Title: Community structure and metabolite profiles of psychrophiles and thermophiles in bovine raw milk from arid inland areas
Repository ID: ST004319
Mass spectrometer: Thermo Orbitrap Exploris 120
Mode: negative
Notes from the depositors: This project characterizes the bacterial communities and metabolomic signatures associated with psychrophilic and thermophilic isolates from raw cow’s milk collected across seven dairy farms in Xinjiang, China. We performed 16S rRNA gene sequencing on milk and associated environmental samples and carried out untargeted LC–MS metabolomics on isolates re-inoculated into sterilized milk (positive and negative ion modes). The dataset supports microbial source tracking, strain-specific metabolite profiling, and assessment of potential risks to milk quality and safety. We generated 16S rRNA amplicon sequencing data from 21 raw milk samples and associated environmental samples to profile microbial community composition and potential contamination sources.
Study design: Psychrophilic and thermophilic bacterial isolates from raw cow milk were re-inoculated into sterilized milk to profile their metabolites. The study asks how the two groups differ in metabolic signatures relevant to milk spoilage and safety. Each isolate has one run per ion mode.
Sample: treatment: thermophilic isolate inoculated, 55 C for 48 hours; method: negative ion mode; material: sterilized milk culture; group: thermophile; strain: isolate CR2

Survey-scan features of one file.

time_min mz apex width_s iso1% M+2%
5.88 631.090 3.1e4 2 - -
5.88 182.989 3.1e4 4 - -
5.88 213.880 2.9e4 1 - -
5.88 497.290 8.0e4 3 - -
5.88 629.094 7.7e4 2 - -
5.88 440.213 7.3e4 4 - -
5.88 739.048 6.3e4 3 - -
5.88 711.052 5.2e4 2 - -
5.88 325.239 4.2e4 10 - -
5.88 474.264 4.0e4 2 - -
5.88 206.083 3.9e4 1 - -
5.88 196.904 3.8e4 5 - -
5.88 533.350 3.7e4 4 - -
5.88 751.373 3.6e4 2 - -
5.88 619.277 3.5e4 4 - -
5.89 573.333 2.0e5 2 23 -
5.89 323.224 8.6e4 3 - -
5.89 348.012 4.2e4 28 - -
5.89 686.354 4.0e4 2 - -
5.89 747.568 3.0e4 4 - -
5.89 672.471 4.4e4 16 - -
5.89 481.314 4.0e4 8 - -
5.89 717.528 3.1e4 2 - -
5.89 423.200 2.8e4 3 - -
5.90 350.237 8.3e4 3 - -
5.90 102.932 6.0e4 21 - -
5.90 345.032 4.7e4 4 - -
5.90 242.083 4.6e4 2 - -
5.90 799.396 3.9e4 1 - -
5.90 591.298 3.4e4 3 - -
5.90 629.305 2.6e4 3 - -
5.90 857.622 2.6e4 4 - -
5.90 283.228 1.7e5 4 20 -
5.90 257.213 8.1e4 6 - -
5.90 955.190 5.0e4 4 - -
5.90 397.159 4.9e4 3 - -
5.90 450.263 4.1e4 2 - -
5.90 194.912 2.8e4 6 - -
5.91 741.340 2.7e5 3 62 29
5.91 194.083 2.5e5 2 - -
